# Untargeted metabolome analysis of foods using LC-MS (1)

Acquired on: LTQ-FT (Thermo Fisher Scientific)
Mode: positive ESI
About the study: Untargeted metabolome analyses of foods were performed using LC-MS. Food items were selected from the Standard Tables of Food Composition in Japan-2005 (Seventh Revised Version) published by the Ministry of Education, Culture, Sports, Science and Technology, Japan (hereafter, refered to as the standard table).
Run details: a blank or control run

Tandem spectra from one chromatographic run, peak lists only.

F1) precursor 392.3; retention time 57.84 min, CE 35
strong (>30%): 148.9 150.1 167.0 168.0 261.4 279.0 280.0 343.3 357.0 374.0

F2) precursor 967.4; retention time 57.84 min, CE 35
strong (>30%): 613.7 817.2

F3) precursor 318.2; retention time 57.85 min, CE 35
strong (>30%): 301.0
medium (5-30%): 156.8 169.2 240.9 242.8 247.4 269.0 272.9 282.9 300.2

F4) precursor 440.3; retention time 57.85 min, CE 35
strong (>30%): 211.1 277.1 293.0 342.3 352.8 383.6 394.0 405.0 422.1 423.2

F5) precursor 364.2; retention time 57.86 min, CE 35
strong (>30%): 223.3 277.4 297.0 314.6 318.8 346.1
medium (5-30%): 154.6 161.1 165.0 295.2

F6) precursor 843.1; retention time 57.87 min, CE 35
strong (>30%): 806.7
medium (5-30%): 689.7

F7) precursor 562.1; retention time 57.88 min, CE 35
strong (>30%): 544.1
medium (5-30%): 191.8 313.1 319.0 336.8 477.1 486.3 489.6 552.7 561.8

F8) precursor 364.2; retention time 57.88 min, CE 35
strong (>30%): 312.1 329.0 333.2 346.1 346.9 355.4 364.1
medium (5-30%): 315.0 322.2 357.2

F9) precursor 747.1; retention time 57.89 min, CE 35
strong (>30%): 746.7

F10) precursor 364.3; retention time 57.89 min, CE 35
strong (>30%): 320.2 329.1 346.0 347.2
medium (5-30%): 112.0 158.0 165.0 207.8 244.7 328.5

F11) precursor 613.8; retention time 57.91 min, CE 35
strong (>30%): 313.5 482.2 507.5 531.9 541.3 568.3 579.9 595.1 596.1 604.9

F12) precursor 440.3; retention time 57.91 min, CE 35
strong (>30%): 171.2 339.5 348.3 376.6 386.7 399.6 405.0

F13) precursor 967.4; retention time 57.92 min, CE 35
strong (>30%): 930.9 945.5
medium (5-30%): 428.8 538.4

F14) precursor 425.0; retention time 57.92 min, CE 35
strong (>30%): 407.3 412.5
medium (5-30%): 276.7 280.2 305.3 361.2 365.5 381.2 404.9 406.3

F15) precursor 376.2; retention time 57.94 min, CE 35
strong (>30%): 176.9 247.0 309.2 313.2 326.7 327.3 340.1 341.0 358.1 359.2

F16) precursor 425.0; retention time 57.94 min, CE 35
strong (>30%): 367.3 401.8 407.2
medium (5-30%): 135.0 230.7 249.2 365.3 390.5 406.2 408.2

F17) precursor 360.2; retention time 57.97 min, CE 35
strong (>30%): 271.2 289.1 310.7 325.0 342.1 343.0
medium (5-30%): 255.2 293.2 324.0 329.1

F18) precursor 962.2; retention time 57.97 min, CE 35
strong (>30%): 583.9 652.4 699.6 855.7 861.1 902.6
medium (5-30%): 657.7 926.9 944.0

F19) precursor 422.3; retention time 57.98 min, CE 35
strong (>30%): 141.1 243.3 247.5 311.5 369.2 376.1 386.8 391.2 404.3 405.2

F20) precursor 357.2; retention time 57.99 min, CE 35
strong (>30%): 339.3
medium (5-30%): 315.8 321.3 340.2
weak (<5%): 338.7

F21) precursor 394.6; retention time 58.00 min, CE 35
strong (>30%): 179.5 358.9 377.3
medium (5-30%): 181.0 229.2 291.5 301.1 313.0 349.4 366.5

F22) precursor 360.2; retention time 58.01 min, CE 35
strong (>30%): 289.4 342.3 343.0
medium (5-30%): 207.2 253.2 271.1 293.4 297.3 310.9 324.3

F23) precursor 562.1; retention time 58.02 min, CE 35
strong (>30%): 498.5 520.8 552.3
medium (5-30%): 294.3 488.1 517.3 520.2 525.7 543.2 545.0

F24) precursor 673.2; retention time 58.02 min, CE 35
strong (>30%): 313.6 546.1 637.2 655.3 656.3
medium (5-30%): 359.1 417.0 465.2 586.6 648.8

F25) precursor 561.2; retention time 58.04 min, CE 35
strong (>30%): 355.0 455.0 482.3 483.8 488.9 498.1 524.4

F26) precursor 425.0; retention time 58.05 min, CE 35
strong (>30%): 293.2 311.1 353.1 365.2 379.2 406.4 407.2
medium (5-30%): 327.4 377.3 383.2

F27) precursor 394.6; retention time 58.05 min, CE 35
strong (>30%): 377.2
medium (5-30%): 167.6 213.1 277.8 293.2 341.6 351.2 358.4 376.4 385.7

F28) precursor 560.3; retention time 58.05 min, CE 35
strong (>30%): 409.2 480.5 489.3 501.5 507.1 542.2 543.2 552.1
medium (5-30%): 316.2 470.3

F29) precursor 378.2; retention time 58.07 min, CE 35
strong (>30%): 289.1 342.5 343.1 360.0 361.0
medium (5-30%): 146.9 301.2 324.7 329.2 347.0

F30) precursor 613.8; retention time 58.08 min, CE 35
strong (>30%): 266.7 374.2 502.1 575.1 595.2
medium (5-30%): 484.6 487.5 526.0 552.5 596.2

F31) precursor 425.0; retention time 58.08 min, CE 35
strong (>30%): 307.2 406.3 407.4
medium (5-30%): 167.0 266.2 311.4 331.3 382.8 384.1 413.1

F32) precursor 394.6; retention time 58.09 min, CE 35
strong (>30%): 376.0 377.4
medium (5-30%): 149.7 150.9 253.2 297.2 305.2 340.6 351.3 371.1

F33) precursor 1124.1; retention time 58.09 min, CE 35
strong (>30%): 416.3

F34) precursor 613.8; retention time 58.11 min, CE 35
strong (>30%): 587.4
medium (5-30%): 156.2 169.2 182.1 359.4 455.1 553.3 567.8 583.9 592.2

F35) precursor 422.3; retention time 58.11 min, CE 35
strong (>30%): 391.0 404.0 404.8
medium (5-30%): 162.3 211.0 337.1 369.1 386.4 405.5 421.9

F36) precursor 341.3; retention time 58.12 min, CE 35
strong (>30%): 323.3
medium (5-30%): 217.0 223.2 295.2 325.5 333.7
weak (<5%): 209.2 236.9 341.1

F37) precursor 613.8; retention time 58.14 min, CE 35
strong (>30%): 559.2 575.4 577.3 595.6 596.4
medium (5-30%): 295.3 407.4 444.1 500.0 548.2

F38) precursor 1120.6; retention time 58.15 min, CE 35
strong (>30%): 878.2
medium (5-30%): 364.2 373.9 534.8 664.4 778.3 779.2 890.0 990.1 1102.1

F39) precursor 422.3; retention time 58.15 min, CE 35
strong (>30%): 272.0 285.0 333.3 337.4 348.2 385.9 387.1 404.5 405.3 408.4

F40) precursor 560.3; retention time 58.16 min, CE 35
strong (>30%): 476.0 516.3 519.2
medium (5-30%): 175.0

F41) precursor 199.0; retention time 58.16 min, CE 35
strong (>30%): 96.8 129.0 157.1 157.9 163.1 181.1
medium (5-30%): 71.0 109.7 121.0 155.2

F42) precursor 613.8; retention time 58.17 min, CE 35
strong (>30%): 409.2 454.6 560.4 595.2
medium (5-30%): 357.0 592.1 596.3

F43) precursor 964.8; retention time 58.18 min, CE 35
strong (>30%): 448.5 488.0 569.4 728.2 947.5 964.6
medium (5-30%): 937.4 944.0

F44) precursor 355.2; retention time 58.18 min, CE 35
strong (>30%): 283.5 339.3
medium (5-30%): 215.0 245.0 259.3 263.0 290.2 315.9 340.2 348.8

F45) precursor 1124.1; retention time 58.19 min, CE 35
strong (>30%): 1077.1 1094.3 1105.5
medium (5-30%): 944.3

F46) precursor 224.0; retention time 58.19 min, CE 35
strong (>30%): 182.9
medium (5-30%): 200.8 207.0

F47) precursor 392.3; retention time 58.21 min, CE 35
strong (>30%): 149.0 150.0 167.0 357.1 375.3
medium (5-30%): 168.0 279.0 279.9 325.1 374.5

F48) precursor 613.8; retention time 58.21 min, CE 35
strong (>30%): 400.7 439.2 484.8 515.2 539.8 568.1 577.4 593.2 601.4 604.9

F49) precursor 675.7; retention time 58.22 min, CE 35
strong (>30%): 657.7
medium (5-30%): 651.2

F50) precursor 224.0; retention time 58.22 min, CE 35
strong (>30%): 182.9
medium (5-30%): 200.7 207.1

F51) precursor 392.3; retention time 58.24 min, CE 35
strong (>30%): 128.9 149.0 279.7 317.2 342.5 374.9 383.7
medium (5-30%): 156.5 339.2 356.5

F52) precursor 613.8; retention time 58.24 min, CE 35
strong (>30%): 427.1 515.2 527.1 541.2 569.7 572.8 583.0 595.3 613.8
medium (5-30%): 277.5

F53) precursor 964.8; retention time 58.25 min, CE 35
strong (>30%): 866.3

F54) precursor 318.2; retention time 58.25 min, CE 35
strong (>30%): 300.3 301.1
medium (5-30%): 96.9 156.9 168.8 242.8 269.0 282.8
weak (<5%): 159.0 233.1

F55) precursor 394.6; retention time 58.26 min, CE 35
strong (>30%): 313.3 331.1 337.2 377.5
medium (5-30%): 138.0 249.2 276.6 307.6 320.0 359.4

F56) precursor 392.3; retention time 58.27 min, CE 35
strong (>30%): 148.9 260.5 280.0 371.9 374.9
medium (5-30%): 149.9 185.3 261.3 361.0 375.6

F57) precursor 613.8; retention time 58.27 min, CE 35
strong (>30%): 345.2 441.4 498.3 513.1 567.4 572.4 583.2 595.7 613.9
medium (5-30%): 554.9

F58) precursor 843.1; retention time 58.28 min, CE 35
strong (>30%): 497.2 662.9 673.0 761.2 805.7 809.0 825.3

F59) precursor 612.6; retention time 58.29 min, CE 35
strong (>30%): 419.4 568.0 573.7 594.3 603.4
medium (5-30%): 345.5 359.4 524.7 555.6 576.2

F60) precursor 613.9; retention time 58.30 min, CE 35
strong (>30%): 467.4 595.2 597.8
medium (5-30%): 325.4 343.0 463.2 568.3 571.9 593.1 595.9

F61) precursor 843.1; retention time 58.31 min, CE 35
strong (>30%): 806.2 807.2 843.1
medium (5-30%): 525.5 768.9

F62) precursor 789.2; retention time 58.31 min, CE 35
strong (>30%): 559.3 603.5 629.5
medium (5-30%): 572.7 747.7 774.9
weak (<5%): 398.6

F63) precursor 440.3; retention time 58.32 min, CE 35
strong (>30%): 215.0 252.1 313.2 342.3 378.3 394.1 409.2 416.7 421.9 423.3

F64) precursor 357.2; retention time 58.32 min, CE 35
strong (>30%): 339.3
medium (5-30%): 297.2 304.2 321.2

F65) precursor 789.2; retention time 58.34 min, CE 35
strong (>30%): 603.4 709.4 723.0 742.6 770.0 773.5
medium (5-30%): 608.7 726.1 754.5 771.1

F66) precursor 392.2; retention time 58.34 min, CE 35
strong (>30%): 149.0 279.0 280.0 374.1
medium (5-30%): 150.0 243.1 260.8 282.8 343.2 356.8

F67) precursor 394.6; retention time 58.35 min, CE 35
strong (>30%): 376.1 377.3
medium (5-30%): 129.3 151.0 209.3 223.1 327.4 335.4 358.0 363.1

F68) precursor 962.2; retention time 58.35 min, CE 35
strong (>30%): 890.7 898.9 910.4 914.6 917.2
medium (5-30%): 633.1 647.6 717.1 842.5 888.1

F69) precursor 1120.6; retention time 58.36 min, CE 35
strong (>30%): 605.5 666.0 820.3 878.4 990.0 1048.9 1085.1 1099.5

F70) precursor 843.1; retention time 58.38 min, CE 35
strong (>30%): 811.2
medium (5-30%): 309.3

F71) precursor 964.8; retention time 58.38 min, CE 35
strong (>30%): 683.8 835.2 927.9 939.8
medium (5-30%): 264.1 534.2 731.4 732.6 832.0 937.5

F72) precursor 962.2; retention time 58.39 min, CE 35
strong (>30%): 750.5
medium (5-30%): 664.9 903.0

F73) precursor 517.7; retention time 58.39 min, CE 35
strong (>30%): 383.6 482.3
medium (5-30%): 255.1 481.1 499.0

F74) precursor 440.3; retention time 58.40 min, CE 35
strong (>30%): 189.3 239.1 283.3 287.2 381.2 394.1 405.2 422.0 422.8 423.5

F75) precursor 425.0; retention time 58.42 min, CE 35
strong (>30%): 406.5 407.2
medium (5-30%): 292.8 311.4 362.9 365.4 367.3 375.2 379.4 388.5

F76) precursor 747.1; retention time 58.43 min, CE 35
strong (>30%): 554.3 573.2 589.4 640.1 647.1 708.5 729.2

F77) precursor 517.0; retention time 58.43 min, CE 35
strong (>30%): 232.7 328.1 387.0 452.6 499.4

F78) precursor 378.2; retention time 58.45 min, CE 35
strong (>30%): 329.0 342.5 360.1 361.1
medium (5-30%): 144.8 207.1 215.2 289.0 315.1 343.3

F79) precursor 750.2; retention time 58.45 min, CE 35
strong (>30%): 578.2 697.8 698.5
medium (5-30%): 213.9 454.0 574.7 706.8

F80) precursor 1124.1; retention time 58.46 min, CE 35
strong (>30%): 890.5 994.9
medium (5-30%): 655.9 766.9 1017.6 1043.8

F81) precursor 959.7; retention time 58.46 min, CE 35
strong (>30%): 950.3
medium (5-30%): 906.5

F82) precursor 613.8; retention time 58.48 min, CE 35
strong (>30%): 367.3 570.5 595.2
medium (5-30%): 210.3 234.5 513.2 530.8 556.9 568.1 596.5

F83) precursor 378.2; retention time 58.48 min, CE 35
strong (>30%): 343.0 360.1 361.0
medium (5-30%): 211.0 279.3 285.1 289.0 329.2 346.9 363.3

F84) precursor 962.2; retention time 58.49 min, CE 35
strong (>30%): 912.6 944.8 947.9
medium (5-30%): 463.4 504.0 874.6 947.1

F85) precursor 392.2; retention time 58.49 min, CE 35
strong (>30%): 148.9 150.0 166.8 168.0 279.2 280.0 356.6 357.3 374.3 386.8

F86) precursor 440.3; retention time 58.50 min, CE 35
strong (>30%): 305.6 353.4 396.0 421.9
medium (5-30%): 315.1 387.2 410.3 412.5 422.7 423.5

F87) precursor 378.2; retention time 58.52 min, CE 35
strong (>30%): 225.0 329.3 360.2 360.9 361.6
medium (5-30%): 111.0 229.2 271.3 289.2 342.3

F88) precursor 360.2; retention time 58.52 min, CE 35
strong (>30%): 160.9 231.1 253.1 289.3 318.8 328.8 339.5 341.7 342.7 343.4

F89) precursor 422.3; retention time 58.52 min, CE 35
strong (>30%): 123.1 227.1 362.4 373.6 391.4 404.4
medium (5-30%): 185.2 198.8 208.5 250.8

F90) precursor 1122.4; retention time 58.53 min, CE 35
strong (>30%): 890.2 989.9 990.9 1122.1
medium (5-30%): 666.3 777.9 878.2 1004.7 1117.8
weak (<5%): 564.8

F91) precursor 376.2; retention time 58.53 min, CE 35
strong (>30%): 327.2 341.1 358.0 359.1
medium (5-30%): 132.4 168.8 181.9 194.9 313.2 323.4

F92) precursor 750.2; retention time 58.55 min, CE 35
strong (>30%): 405.0

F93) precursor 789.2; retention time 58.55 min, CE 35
strong (>30%): 603.8 604.8 653.0 731.0 762.6
medium (5-30%): 779.3

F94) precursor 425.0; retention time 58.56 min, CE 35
strong (>30%): 175.1 197.2 388.3 406.3 407.5
medium (5-30%): 255.1 291.6 325.3 392.9 408.4

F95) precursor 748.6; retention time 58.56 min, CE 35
strong (>30%): 357.9 681.6 730.2
medium (5-30%): 583.5 622.8 711.7 725.8 733.9

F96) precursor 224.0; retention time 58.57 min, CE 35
strong (>30%): 182.9
medium (5-30%): 163.1 200.9 206.9
weak (<5%): 176.9

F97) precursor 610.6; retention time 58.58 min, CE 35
strong (>30%): 601.9
medium (5-30%): 351.2 365.3 410.8 524.2 573.4 587.0

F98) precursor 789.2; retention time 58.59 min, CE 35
strong (>30%): 241.9 512.3 603.2 628.6 727.9 778.1
medium (5-30%): 604.0

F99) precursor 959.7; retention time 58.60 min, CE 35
strong (>30%): 818.1 920.4

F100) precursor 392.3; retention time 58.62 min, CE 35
strong (>30%): 149.0 150.1 166.8 280.0 356.4 374.1
medium (5-30%): 260.7 278.8 343.1 357.3
